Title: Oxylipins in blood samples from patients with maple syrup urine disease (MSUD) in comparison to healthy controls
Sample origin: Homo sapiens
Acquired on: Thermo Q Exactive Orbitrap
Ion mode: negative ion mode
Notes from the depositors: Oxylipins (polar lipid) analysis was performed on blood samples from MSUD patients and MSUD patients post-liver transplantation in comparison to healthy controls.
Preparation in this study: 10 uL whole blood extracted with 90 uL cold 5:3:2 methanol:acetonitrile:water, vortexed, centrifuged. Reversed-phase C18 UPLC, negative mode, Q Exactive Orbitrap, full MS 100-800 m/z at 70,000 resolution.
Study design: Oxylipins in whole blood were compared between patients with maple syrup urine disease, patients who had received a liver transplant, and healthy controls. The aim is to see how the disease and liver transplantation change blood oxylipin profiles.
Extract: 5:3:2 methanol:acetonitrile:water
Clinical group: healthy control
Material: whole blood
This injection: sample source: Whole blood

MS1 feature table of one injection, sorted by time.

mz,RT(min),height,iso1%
183.138,3.45,9.9e4,-
285.126,3.45,6.1e4,-
295.192,3.46,2.0e5,17
183.102,3.47,1.3e5,-
187.133,3.47,4.1e5,10
160.975,3.48,1.7e5,-
558.284,3.48,1.6e5,32
625.231,3.48,1.3e5,40
534.285,3.48,8.0e4,-
604.329,3.48,7.4e4,-
161.885,3.48,6.5e4,-
556.326,3.48,3.1e5,30
270.208,3.48,2.0e5,20
179.143,3.48,5.3e4,-
419.206,3.50,2.1e5,26
265.144,3.50,1.7e5,-
141.091,3.50,7.9e4,-
165.091,3.50,1.4e5,-
191.107,3.50,1.2e5,-
297.125,3.51,1.0e5,-
295.228,3.51,7.8e4,-
321.147,3.52,2.5e5,17
325.120,3.52,6.1e4,-
343.130,3.52,5.4e4,-
508.269,3.52,7.6e4,-
377.195,3.53,9.2e4,-
174.860,3.53,6.0e4,-
268.117,3.54,3.1e5,-
566.277,3.54,1.1e5,-
303.669,3.54,9.7e4,-
608.345,3.54,5.6e4,-
602.312,3.54,5.0e5,31
624.294,3.54,7.2e4,-
425.201,3.54,5.6e4,-
466.258,3.54,5.4e4,-
177.859,3.55,6.8e4,-
164.895,3.55,2.8e5,-
459.203,3.55,2.1e5,27
160.975,3.55,1.5e5,-
580.326,3.55,9.0e4,-
355.249,3.55,7.8e4,-
178.858,3.55,6.4e4,-
297.244,3.55,5.9e4,-
211.134,3.56,2.8e5,13
512.244,3.57,5.5e4,-
199.133,3.58,4.1e5,13
433.260,3.59,6.2e4,-
514.259,3.59,6.1e4,-
333.208,3.60,2.7e5,19
194.883,3.60,2.0e5,-
192.882,3.60,1.4e5,-
188.884,3.60,1.0e5,-
315.197,3.60,8.9e4,-
325.120,3.60,6.6e4,-
167.107,3.60,5.4e4,-
492.274,3.61,2.9e5,24
601.324,3.61,9.5e4,-
594.225,3.61,7.9e4,-
357.265,3.62,1.5e5,25
515.122,3.63,1.1e5,-
602.312,3.63,4.0e5,34
505.208,3.63,2.3e5,27
153.127,3.63,2.1e5,-
197.118,3.63,8.6e4,-
476.242,3.63,8.0e4,-
624.295,3.63,6.6e4,-
377.195,3.64,6.7e4,-
239.129,3.64,2.4e5,16
283.109,3.64,1.3e5,20
195.138,3.64,1.1e5,-
604.328,3.66,5.4e5,32
349.202,3.66,4.5e5,20
321.148,3.66,2.1e5,18
626.311,3.66,8.5e4,-
301.121,3.68,1.2e5,-
257.176,3.68,3.9e5,-
307.192,3.68,1.5e5,26
317.224,3.68,1.1e5,-
484.284,3.69,1.4e5,-
584.282,3.69,1.3e5,38
506.266,3.69,1.2e5,-
209.118,3.69,6.0e4,-
267.160,3.70,1.4e5,-
283.145,3.70,7.5e4,-
479.302,3.70,7.2e4,-
507.320,3.70,6.7e4,-
508.267,3.70,6.2e4,-
346.178,3.70,1.4e5,-
321.207,3.70,9.6e4,-
293.212,3.71,4.2e5,19
511.234,3.71,1.5e5,35
375.218,3.71,1.2e5,-
269.176,3.71,9.3e4,-
387.194,3.71,9.2e4,-
487.194,3.71,5.3e4,-
419.206,3.71,3.2e5,25
413.255,3.71,1.2e5,27
429.250,3.72,4.4e5,-
227.165,3.72,4.4e5,15
421.187,3.72,2.1e5,-
180.859,3.72,8.9e4,-
234.064,3.72,6.9e4,-
495.278,3.72,6.2e4,-
609.236,3.73,2.6e5,34
236.105,3.73,2.5e5,-
221.154,3.73,2.2e5,16
361.164,3.73,2.1e5,-
449.174,3.73,1.9e5,31
510.284,3.73,1.3e5,25
570.298,3.73,8.3e4,-
220.146,3.73,7.6e4,-
163.076,3.73,5.7e4,-
331.192,3.73,5.4e4,-
648.314,3.73,1.4e5,-
279.121,3.73,1.1e5,-
401.210,3.73,6.2e4,-
538.258,3.74,5.4e4,-
315.137,3.75,7.1e4,-
604.328,3.75,4.9e5,33
594.225,3.75,1.1e5,35
269.131,3.75,9.5e4,-
257.176,3.76,4.8e5,18
368.977,3.76,4.2e5,8
412.967,3.76,3.9e5,10
475.198,3.76,2.6e5,31
395.208,3.76,2.4e5,21
558.247,3.76,1.4e5,-
403.211,3.76,1.3e5,22
169.122,3.76,5.4e4,-
283.111,3.77,4.6e5,15
333.208,3.77,3.5e5,25
328.162,3.77,1.7e5,41
255.160,3.77,1.2e5,-
315.197,3.77,1.1e5,-
307.192,3.77,9.4e4,-
445.296,3.77,8.2e4,-
255.122,3.77,7.7e4,-
628.250,3.77,5.4e4,-
377.234,3.77,2.7e5,25
381.227,3.77,2.0e5,28
421.222,3.77,1.1e5,21
430.253,3.77,9.1e4,-
431.317,3.77,7.4e4,-
620.321,3.77,7.0e4,-
705.329,3.77,5.6e4,-
394.296,3.77,5.5e4,-
422.191,3.77,5.3e4,-
455.248,3.78,4.1e5,28
560.262,3.78,2.4e5,29
561.303,3.78,8.8e4,-
514.258,3.78,2.8e5,25
343.213,3.78,1.6e5,-
504.274,3.78,1.1e5,-
405.228,3.78,5.4e4,-
155.107,3.80,9.7e4,-
391.286,3.80,4.0e5,27
323.163,3.80,3.8e5,14
560.300,3.80,3.1e5,-
159.975,3.80,3.0e5,-
581.330,3.80,2.5e5,-
437.291,3.80,1.0e5,-
297.207,3.80,1.0e5,-
600.256,3.80,1.0e5,-
576.258,3.80,8.0e4,-
341.233,3.80,7.3e4,-
655.149,3.80,6.7e4,-
253.145,3.81,4.7e5,15
381.265,3.81,1.2e5,-
584.282,3.81,9.2e4,-
506.265,3.81,8.5e4,-
578.310,3.82,4.2e5,27
584.261,3.82,1.7e5,31
578.265,3.82,6.6e4,-
431.140,3.82,4.5e5,20
327.135,3.82,1.3e5,-
481.281,3.82,1.1e5,25
536.263,3.82,1.1e5,28
413.255,3.82,1.1e5,-
520.304,3.82,9.6e4,-
582.342,3.83,3.2e5,38
197.118,3.83,2.6e5,13
181.123,3.83,3.3e5,-
243.196,3.83,1.2e5,-
213.149,3.84,4.6e5,13
538.279,3.84,4.1e5,30
255.197,3.84,3.9e5,16
476.242,3.84,2.1e5,29
301.159,3.84,6.9e4,-
474.226,3.84,6.5e4,-
237.149,3.84,6.0e4,-
345.211,3.85,7.0e4,-
447.237,3.85,5.3e4,-
223.134,3.85,2.5e5,-
279.121,3.85,2.0e5,-
289.106,3.85,1.7e5,-
335.112,3.85,1.4e5,-
241.574,3.85,9.3e4,-
706.137,3.85,8.3e4,-
247.072,3.85,5.8e4,-
387.287,3.86,5.1e5,23
542.289,3.86,4.3e5,31
201.149,3.86,3.6e5,13
463.166,3.86,2.8e5,26
540.273,3.86,2.2e5,31
419.206,3.86,1.4e5,29
484.268,3.87,5.5e4,-
241.072,3.87,3.4e5,-
241.144,3.87,1.6e5,-
156.980,3.87,1.4e5,-
413.197,3.87,5.8e4,-
225.149,3.88,3.7e5,13
449.174,3.88,2.6e5,30
339.254,3.88,9.6e4,-
507.156,3.88,8.9e4,-
606.342,3.88,8.0e4,-
556.268,3.88,6.9e4,-
616.327,3.88,5.6e4,-
347.163,3.88,2.2e5,20
604.326,3.88,1.9e5,36
474.263,3.88,1.1e5,-
476.278,3.89,4.3e5,27
355.168,3.89,6.1e4,-
360.193,3.89,5.9e4,-
544.266,3.89,5.7e4,-
697.409,3.90,7.9e4,-
624.296,3.90,5.9e4,-
325.202,3.90,1.5e5,-
347.199,3.90,1.2e5,-
369.182,3.90,8.7e4,-
452.279,3.90,6.9e4,-
509.335,3.91,2.1e5,31
447.198,3.91,1.8e5,25
518.290,3.91,1.5e5,25
249.149,3.91,1.2e5,-
441.181,3.91,9.0e4,-
482.295,3.91,8.8e4,41
193.123,3.91,6.5e4,-
357.229,3.91,5.3e4,-
371.281,3.91,4.3e5,25
584.261,3.91,1.6e5,30
584.357,3.91,1.4e5,32
725.428,3.91,7.7e4,-
345.211,3.91,7.2e4,-
621.328,3.91,5.5e4,-
167.107,3.92,4.8e5,11
568.362,3.92,1.3e5,33
235.095,3.92,5.6e4,-
337.133,3.93,1.1e5,-
556.326,3.93,8.0e4,-
271.192,3.93,2.8e5,13
349.203,3.93,2.0e5,27
241.181,3.93,1.1e5,-
474.880,3.93,5.9e4,-
266.104,3.94,1.7e5,-
484.268,3.95,3.1e5,23
529.206,3.95,2.6e5,26
504.274,3.95,1.2e5,34
650.330,3.95,7.8e4,-
480.310,3.96,3.8e5,27
468.274,3.96,9.0e4,-
307.192,3.96,8.6e4,-
452.279,3.96,7.2e4,-
200.858,3.96,6.8e4,-
281.176,3.96,5.4e4,-
580.326,3.97,3.5e5,32
476.279,3.97,3.4e5,-
363.255,3.97,2.0e5,25
474.263,3.97,1.2e5,-
227.201,3.97,3.2e5,15
416.302,3.97,2.6e5,24
484.290,3.97,9.8e4,-
263.129,3.97,6.3e4,-
144.102,3.97,5.9e4,-
285.207,3.98,2.2e5,18
403.210,3.98,1.8e5,24
179.143,3.98,1.8e5,-
359.223,3.98,9.2e4,25
430.177,3.98,8.6e4,-
377.195,3.98,5.5e4,-
611.252,3.98,5.4e4,47
562.277,3.98,4.3e5,29
323.223,3.98,1.9e5,22
546.282,3.98,1.6e5,29
361.239,3.98,1.4e5,-
283.192,3.98,1.4e5,-
540.295,3.98,1.1e5,-
462.964,3.98,9.4e4,-
607.221,3.98,9.4e4,37
451.247,3.98,7.4e4,-
630.265,3.98,7.1e4,-
389.270,3.99,2.4e5,24
396.216,3.99,1.5e5,-
295.138,3.99,8.9e4,-
506.334,3.99,6.0e4,-
613.299,3.99,5.9e4,-
325.239,4.00,1.1e5,23
463.307,4.01,2.1e5,31
225.110,4.01,1.5e5,-
556.326,4.01,1.2e5,26
265.166,4.01,7.8e4,-
257.212,4.01,6.1e4,-
314.078,4.02,2.0e5,-
297.047,4.02,1.5e5,-
315.075,4.02,1.5e5,-
413.255,4.02,1.4e5,31
169.122,4.02,1.0e5,-
201.149,4.02,9.7e4,-
612.293,4.03,8.8e4,-
277.181,4.03,8.7e4,-
520.305,4.03,7.6e4,33
564.295,4.03,6.6e4,-
466.258,4.03,5.7e4,-
279.197,4.04,4.2e5,20
568.362,4.04,3.2e5,28
442.318,4.04,1.5e5,23
518.290,4.04,1.4e5,23
253.217,4.04,1.3e5,-
347.163,4.04,9.4e4,-
468.274,4.04,1.1e5,32
405.228,4.05,9.7e4,30
339.218,4.05,9.4e4,-
481.366,4.05,6.2e4,-
251.165,4.06,6.2e4,-
432.312,4.07,2.8e5,32
447.276,4.07,2.3e5,29
566.347,4.07,6.8e4,-
215.165,4.08,2.5e5,15
449.151,4.08,1.9e5,20
418.198,4.08,1.4e5,-
299.223,4.08,9.6e4,-
548.298,4.08,7.8e4,-
239.165,4.08,7.5e4,-
337.239,4.09,4.8e5,23
385.308,4.09,1.3e5,23
397.224,4.09,1.1e5,-
371.244,4.09,9.3e4,-
305.212,4.09,8.8e4,-
604.327,4.09,8.2e4,-
315.197,4.09,6.9e4,-
569.172,4.10,1.4e5,27
667.279,4.10,8.0e4,43
285.207,4.11,3.3e5,18
514.258,4.11,2.3e5,29
303.233,4.11,1.4e5,22
492.333,4.11,1.2e5,34
556.326,4.11,9.1e4,-
437.291,4.12,3.5e5,31
546.282,4.12,3.1e5,25
479.320,4.12,3.0e5,-
293.213,4.12,1.8e5,18
459.273,4.12,1.6e5,30
584.260,4.12,1.2e5,27
241.217,4.12,8.1e4,-
330.248,4.12,8.1e4,-
281.139,4.12,7.6e4,-
363.216,4.12,6.9e4,-
614.270,4.12,6.1e4,-
205.123,4.12,5.6e4,-
430.318,4.12,5.4e4,-
343.249,4.12,5.3e4,-
144.102,4.12,1.5e5,-
451.247,4.12,1.4e5,20
188.092,4.12,1.1e5,-
337.200,4.12,7.0e4,-
347.221,4.12,6.0e4,-
536.321,4.13,4.6e5,29
257.176,4.13,1.8e5,-
267.197,4.13,1.6e5,20
325.239,4.13,1.4e5,-
424.344,4.13,1.1e5,-
477.323,4.13,1.0e5,36
576.376,4.13,1.0e5,40
604.307,4.13,9.7e4,-
422.328,4.13,8.5e4,-
458.305,4.13,8.3e4,-
598.291,4.13,6.2e4,-
608.302,4.14,2.1e5,29
429.301,4.14,3.8e5,29
475.307,4.14,3.5e5,29
281.212,4.14,1.1e5,-
497.289,4.14,8.3e4,-
394.237,4.15,9.2e4,-
480.324,4.15,6.2e4,-
315.254,4.16,3.7e5,22
506.990,4.16,2.9e5,12
283.138,4.16,1.5e5,-
442.994,4.16,1.5e5,-
392.977,4.16,1.1e5,-
380.221,4.16,7.7e4,-
487.328,4.16,6.4e4,-
251.165,4.17,1.0e5,-
407.242,4.17,5.3e4,-
431.317,4.18,1.6e5,29
497.168,4.18,1.2e5,-
647.316,4.18,9.5e4,-
432.179,4.18,6.0e4,-
313.181,4.18,5.6e4,-
491.284,4.19,5.5e4,-
444.214,4.20,3.3e5,20
249.078,4.20,1.3e5,-
